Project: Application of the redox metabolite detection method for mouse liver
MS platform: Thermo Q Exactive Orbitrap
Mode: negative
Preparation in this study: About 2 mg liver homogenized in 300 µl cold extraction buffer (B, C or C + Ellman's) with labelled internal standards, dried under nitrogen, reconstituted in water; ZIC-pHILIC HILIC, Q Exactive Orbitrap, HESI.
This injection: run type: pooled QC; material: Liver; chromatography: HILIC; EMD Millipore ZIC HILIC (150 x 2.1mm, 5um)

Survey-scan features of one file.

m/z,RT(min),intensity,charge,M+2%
146.966,5.42,5.0e4,-,-
123.999,5.42,3.5e4,-,-
93.018,5.42,2.6e4,-,-
328.879,5.42,2.1e4,-,-
236.105,5.42,2.0e4,-,-
235.954,5.42,1.9e4,-,-
236.078,5.42,1.9e4,-,-
207.103,5.42,1.7e4,-,-
149.061,5.44,2.5e4,-,-
321.001,5.44,2.5e4,-,-
175.025,5.44,2.1e4,-,-
239.129,5.44,1.7e4,-,-
74.994,5.44,1.7e4,-,-
126.093,5.44,1.7e4,-,-
431.031,5.44,1.7e4,-,-
466.988,5.44,1.7e4,-,-
166.051,5.44,1.6e4,-,-
312.011,5.44,1.6e4,-,-
125.097,5.47,3.0e4,-,-
221.155,5.47,2.0e4,-,-
213.113,5.47,1.9e4,-,-
319.899,5.47,1.8e4,-,-
253.145,5.49,1.8e4,-,-
221.082,5.49,1.8e4,-,-
350.871,5.52,2.5e4,-,-
152.002,5.52,2.0e4,-,-
123.056,5.52,1.8e4,-,-
139.015,5.52,1.7e4,-,-
197.119,5.52,1.7e4,-,-
137.987,5.52,1.7e4,-,-
169.098,5.54,4.4e4,-,-
145.087,5.54,2.2e4,-,-
292.192,5.54,2.0e4,-,-
100.040,5.54,2.0e4,-,-
426.860,5.54,1.6e4,-,-
99.009,5.57,5.5e4,-,-
312.914,5.57,2.6e4,-,-
134.973,5.57,2.4e4,-,-
182.989,5.57,2.3e4,-,-
155.002,5.57,1.9e4,-,-
193.072,5.59,1.0e5,-,-
236.125,5.59,1.7e4,-,-
246.930,5.59,1.6e4,-,-
137.105,5.62,3.6e4,-,-
180.034,5.62,2.6e4,-,-
341.114,5.62,2.2e4,-,-
236.174,5.62,2.0e4,-,-
162.020,5.62,1.8e4,-,-
219.940,5.62,1.6e4,-,-
125.024,5.62,1.6e4,-,-
177.041,5.64,3.2e4,-,-
116.035,5.64,3.0e4,-,-
163.077,5.64,2.3e4,-,-
125.900,5.64,2.2e4,-,-
130.051,5.64,2.1e4,-,-
94.983,5.64,2.0e4,-,-
217.083,5.67,5.8e4,-,-
360.888,5.67,3.3e4,-,-
207.103,5.67,1.9e4,-,-
179.056,5.67,1.8e4,-,-
153.992,5.67,1.7e4,-,-
136.974,5.70,2.4e4,-,-
126.092,5.70,2.0e4,-,-
123.045,5.70,1.8e4,-,-
211.098,5.70,1.8e4,-,-
203.542,5.75,5.1e4,-,-
125.900,5.75,2.0e4,-,-
119.035,5.75,1.9e4,-,-
162.982,5.75,1.8e4,-,-
196.073,5.77,7.9e4,-,-
94.984,5.77,2.3e4,-,-
464.991,5.77,2.1e4,-,-
223.076,5.80,2.4e4,-,-
173.118,5.80,2.1e4,-,-
235.134,5.80,2.0e4,-,-
139.015,5.80,2.0e4,-,-
126.905,5.80,1.6e4,-,-
123.045,5.80,1.6e4,-,-
408.091,5.82,2.8e4,-,-
80.012,5.82,2.5e4,-,-
114.020,5.82,2.2e4,-,-
213.150,5.82,2.2e4,-,-
268.236,5.82,2.0e4,-,-
197.118,5.82,1.8e4,-,-
77.970,5.82,1.8e4,-,-
167.071,5.82,1.7e4,-,-
96.977,5.85,1.0e5,-,-
397.964,5.85,3.9e4,-,-
121.041,5.85,2.6e4,-,-
396.971,5.85,2.5e4,-,-
242.176,5.85,1.6e4,-,-
201.077,5.87,1.8e4,-,-
125.024,5.87,1.8e4,-,-
198.990,5.87,1.7e4,-,-
329.048,5.89,6.0e4,-,-
289.056,5.90,1.3e5,-,-
170.997,5.90,3.1e4,-,-
125.900,5.90,2.8e4,-,-
170.082,5.90,2.4e4,-,-
305.030,5.90,2.3e4,-,-
166.041,5.90,1.8e4,-,-
94.977,5.90,1.7e4,-,-
126.092,5.90,1.7e4,-,-
367.359,5.92,3.1e4,-,-
173.046,5.92,1.8e4,-,-
395.020,5.95,3.7e4,-,-
151.076,5.95,3.4e4,-,-
116.035,5.95,2.5e4,-,-
174.955,5.95,2.4e4,-,-
268.070,5.95,2.3e4,-,-
351.056,5.95,2.2e4,-,-
97.029,5.95,1.9e4,-,-
172.106,5.95,1.6e4,-,-
215.093,5.95,1.6e4,-,-
277.217,5.95,1.6e4,-,-
96.977,5.97,8.5e4,-,-
99.009,5.97,7.6e4,-,-
100.040,5.97,2.7e4,-,-
435.013,5.97,2.1e4,-,-
144.030,5.97,1.8e4,-,-
290.059,6.00,2.2e4,-,-
139.040,6.00,1.8e4,-,-
396.971,6.00,1.8e4,-,-
339.328,6.00,1.8e4,-,-
201.077,6.00,1.7e4,-,-
160.062,6.00,1.6e4,-,-
167.058,6.00,1.6e4,-,-
148.044,6.02,6.2e4,-,-
236.005,6.02,5.9e4,-,-
93.018,6.02,2.8e4,-,-
431.031,6.02,2.4e4,-,-
137.987,6.02,2.2e4,-,-
239.129,6.02,2.1e4,-,-
291.160,6.02,2.0e4,-,-
255.019,6.02,1.9e4,-,-
282.911,6.02,1.8e4,-,-
235.134,6.02,1.6e4,-,-
364.991,6.04,4.9e4,-,-
260.992,6.04,1.6e4,-,-
297.883,6.05,4.8e4,-,-
126.020,6.05,2.7e4,-,-
96.009,6.05,2.4e4,-,-
283.068,6.05,1.8e4,-,-
307.264,6.05,1.7e4,-,-
429.152,6.05,1.6e4,-,-
142.999,6.07,1.1e5,-,-
178.072,6.07,8.5e4,-,-
220.147,6.07,4.1e4,-,-
166.015,6.07,2.2e4,-,-
123.009,6.07,2.1e4,-,-
206.047,6.07,2.1e4,-,-
141.019,6.07,2.0e4,-,-
336.899,6.07,1.9e4,-,-
109.029,6.07,1.9e4,-,-
347.026,6.09,2.5e4,-,-
116.072,6.10,1.4e5,-,-
127.004,6.10,3.4e4,-,-
123.056,6.10,2.2e4,-,-
286.919,6.10,2.1e4,-,-
208.986,6.10,2.1e4,-,-
166.041,6.10,1.9e4,-,-
167.108,6.10,1.8e4,-,-
206.163,6.10,1.8e4,-,-
254.698,6.10,1.8e4,-,-
240.047,6.10,1.7e4,-,-
457.175,6.10,1.6e4,-,-
262.028,6.10,1.6e4,-,-
173.009,6.12,1.1e5,-,-
103.999,6.12,4.7e4,-,-
125.900,6.12,3.0e4,-,-
125.061,6.12,2.6e4,-,-
125.024,6.12,2.4e4,-,-
209.054,6.12,2.0e4,-,-
97.030,6.12,1.8e4,-,-
112.988,6.15,6.7e4,-,-
114.936,6.15,5.5e4,-,-
188.028,6.15,4.2e4,-,-
140.035,6.15,1.9e4,-,-
94.977,6.15,1.7e4,-,-
162.093,6.17,2.8e4,-,-
191.129,6.17,2.4e4,-,-
225.065,6.17,2.3e4,-,-
149.010,6.17,2.0e4,-,-
221.082,6.17,1.8e4,-,-
197.097,6.17,1.6e4,-,-
130.931,6.17,1.6e4,-,-
364.991,6.20,4.9e4,-,-
228.993,6.20,4.1e4,-,-
175.025,6.20,2.6e4,-,-
112.999,6.20,2.4e4,-,-
197.155,6.20,2.0e4,-,-
130.051,6.20,2.0e4,-,-
191.108,6.20,2.0e4,-,-
179.071,6.20,1.9e4,-,-
379.052,6.20,1.7e4,-,-
235.134,6.20,1.7e4,-,-
146.046,6.22,5.6e4,-,-
227.129,6.22,2.6e4,-,-
109.041,6.22,2.5e4,-,-
119.050,6.22,2.1e4,-,-
154.999,6.25,8.1e4,-,-
125.900,6.25,3.8e4,-,-
172.025,6.25,3.3e4,-,-
119.035,6.25,2.6e4,-,-
221.155,6.25,1.9e4,-,-
139.015,6.25,1.8e4,-,-
189.040,6.27,7.8e4,-,-
159.103,6.27,2.7e4,-,-
197.958,6.27,2.4e4,-,-
137.987,6.27,2.3e4,-,-
213.150,6.27,2.2e4,-,-
250.152,6.27,1.9e4,-,-
86.025,6.27,1.8e4,-,-
492.871,6.27,1.7e4,-,-
108.022,6.27,1.6e4,-,-
226.996,6.30,1.2e5,-,-
101.024,6.30,1.0e5,-,-
132.868,6.30,5.2e4,-,-
220.936,6.30,4.6e4,-,-
169.014,6.30,4.4e4,-,-
134.865,6.30,3.6e4,-,-
180.989,6.30,3.5e4,-,-
337.206,6.30,3.2e4,-,-
335.017,6.30,3.0e4,-,-
321.211,6.30,2.5e4,-,-
170.082,6.30,2.0e4,-,-
136.863,6.30,2.0e4,-,-
517.211,6.30,1.9e4,-,-
169.135,6.30,1.9e4,-,-
339.327,6.30,1.8e4,-,-
295.885,6.32,5.9e4,-,-
416.947,6.32,4.5e4,-,-
262.153,6.32,3.0e4,-,-
167.058,6.32,2.5e4,-,-
175.025,6.32,2.3e4,-,-
258.985,6.32,2.2e4,-,-
141.019,6.32,2.0e4,-,-
421.227,6.32,1.9e4,-,-
142.051,6.32,1.8e4,-,-
201.077,6.32,1.7e4,-,-
297.917,6.32,1.6e4,-,-
247.170,6.32,1.6e4,-,-
364.991,6.34,4.6e4,-,-
162.960,6.35,9.7e4,-,-
244.906,6.35,6.5e4,-,-
183.103,6.35,4.1e4,-,-
74.994,6.35,2.4e4,-,-
207.103,6.35,2.4e4,-,-
173.046,6.35,1.8e4,-,-
102.020,6.35,1.7e4,-,-
228.075,6.35,1.7e4,-,-
187.061,6.37,2.7e4,-,-
149.061,6.37,2.0e4,-,-
136.017,6.37,1.8e4,-,-
96.977,6.40,1.1e5,-,-
122.968,6.40,1.1e5,-,-
191.129,6.40,2.4e4,-,-
181.992,6.40,1.6e4,-,-
306.985,6.42,5.1e4,-,-
194.906,6.42,3.3e4,-,-
225.150,6.42,2.5e4,-,-
123.045,6.42,2.5e4,-,-
112.040,6.42,2.3e4,-,-
167.071,6.42,1.8e4,-,-
416.947,6.42,1.8e4,-,-
334.896,6.45,5.9e4,-,-
162.093,6.45,2.9e4,-,-
221.118,6.45,2.9e4,-,-
191.108,6.45,1.7e4,-,-
162.960,6.47,1.2e5,-,-
137.941,6.47,2.4e4,-,-
179.056,6.47,2.3e4,-,-
108.046,6.47,2.0e4,-,-
254.698,6.50,4.3e4,-,-
206.047,6.50,2.4e4,-,-
268.924,6.50,2.2e4,-,-
257.925,6.50,2.2e4,-,-
170.082,6.50,2.0e4,-,-
417.572,6.52,3.8e4,-,-
257.982,6.52,1.0e5,1,-
155.046,6.52,9.5e4,-,-
364.991,6.52,7.9e4,-,-
306.985,6.52,6.9e4,-,-
335.017,6.52,6.8e4,-,-
416.947,6.52,2.4e4,-,-
94.984,6.52,2.0e4,-,-
166.041,6.52,1.9e4,-,-
188.093,6.52,1.8e4,-,-
201.077,6.52,1.7e4,-,-
836.156,6.55,1.7e4,-,-
223.134,6.57,2.8e4,-,-
96.009,6.57,2.6e4,-,-
163.077,6.57,2.5e4,-,-
80.012,6.57,2.3e4,-,-
138.942,6.57,2.3e4,-,-
130.931,6.57,1.8e4,-,-
90.934,6.57,1.7e4,-,-
420.855,6.57,1.7e4,-,-
77.970,6.57,1.6e4,-,-
93.001,6.60,3.3e4,-,-
119.050,6.60,2.2e4,-,-
139.077,6.60,2.0e4,-,-
306.898,6.60,1.7e4,-,-
192.103,6.62,2.7e4,-,-
197.155,6.62,2.3e4,-,-
113.036,6.62,2.1e4,-,-
166.015,6.62,2.1e4,-,-
126.092,6.62,2.0e4,-,-
306.985,6.65,1.4e5,-,-
163.061,6.65,1.2e5,-,-
294.994,6.65,5.5e4,-,-
364.991,6.65,4.5e4,-,-
416.947,6.65,3.2e4,-,-
260.929,6.65,2.8e4,-,-
212.075,6.65,2.3e4,-,-
242.176,6.65,2.0e4,-,-
213.015,6.65,1.7e4,-,-
227.165,6.65,1.7e4,-,-
96.977,6.68,1.1e5,-,-
125.900,6.68,3.0e4,-,-
186.115,6.68,2.0e4,-,-
291.160,6.68,1.8e4,-,-
144.975,6.70,3.3e4,-,-
108.020,6.70,1.8e4,-,-
221.082,6.70,1.8e4,-,-
213.001,6.73,4.2e4,-,-
246.930,6.73,3.5e4,-,-
259.130,6.73,2.7e4,-,-
333.019,6.73,2.0e4,-,-
234.932,6.73,2.0e4,-,-
206.163,6.73,1.8e4,-,-
243.062,6.75,4.6e4,-,-
74.994,6.75,2.8e4,-,-
149.061,6.75,2.3e4,-,-
149.010,6.75,2.0e4,-,-
113.097,6.75,1.9e4,-,-
86.025,6.75,1.8e4,-,-
139.015,6.75,1.6e4,-,-
162.960,6.78,1.1e5,-,-
96.977,6.78,9.5e4,-,-
116.928,6.78,5.2e4,-,-
152.023,6.78,3.1e4,-,-
248.925,6.78,2.2e4,-,-
102.020,6.78,1.8e4,-,-
238.889,6.78,1.7e4,-,-
197.958,6.78,1.6e4,-,-
194.906,6.80,3.6e4,-,-
138.942,6.80,3.1e4,-,-
221.118,6.80,2.4e4,-,-
116.035,6.80,2.3e4,-,-
173.046,6.80,1.8e4,-,-
364.982,6.80,1.7e4,-,-
167.071,6.80,1.6e4,-,-
211.098,6.80,1.6e4,-,-
185.082,6.83,5.7e4,-,-
298.914,6.83,5.3e4,-,-
199.134,6.83,3.0e4,-,-
233.191,6.83,2.9e4,-,-
236.174,6.83,2.3e4,-,-
97.030,6.83,2.2e4,-,-
114.020,6.83,2.2e4,-,-
94.030,6.83,2.0e4,-,-
201.077,6.83,1.7e4,-,-
490.874,6.83,1.7e4,-,-
252.994,6.83,1.6e4,-,-
170.997,6.85,2.1e4,-,-
112.040,6.85,2.1e4,-,-
167.058,6.85,1.6e4,-,-
173.057,6.88,3.1e4,-,-
173.118,6.88,2.1e4,-,-
183.139,6.88,2.0e4,-,-
108.045,6.88,1.9e4,-,-
96.977,6.90,1.1e5,-,-
312.914,6.90,4.0e4,-,-
105.056,6.90,3.3e4,-,-
181.087,6.90,2.2e4,-,-
123.045,6.90,1.9e4,-,-
191.108,6.90,1.7e4,-,-
126.092,6.90,1.7e4,-,-
232.925,6.93,5.5e4,-,-
163.077,6.93,2.9e4,-,-
134.973,6.93,2.7e4,-,-
213.150,6.93,2.4e4,-,-
167.071,6.93,2.3e4,-,-
169.135,6.93,2.0e4,-,-
123.020,6.93,1.7e4,-,-
187.134,6.93,1.7e4,-,-
102.056,6.95,5.9e4,-,-
207.103,6.95,2.0e4,-,-
280.903,6.98,3.4e4,-,-
96.970,6.98,2.6e4,-,-
268.924,6.98,2.5e4,-,-
227.129,6.98,2.3e4,-,-
254.698,6.98,2.1e4,-,-
167.108,6.98,2.0e4,-,-
366.080,7.00,4.0e4,-,-
400.868,7.00,3.3e4,-,-
207.139,7.00,2.6e4,-,-
100.040,7.00,2.3e4,-,-
145.087,7.00,2.1e4,-,-
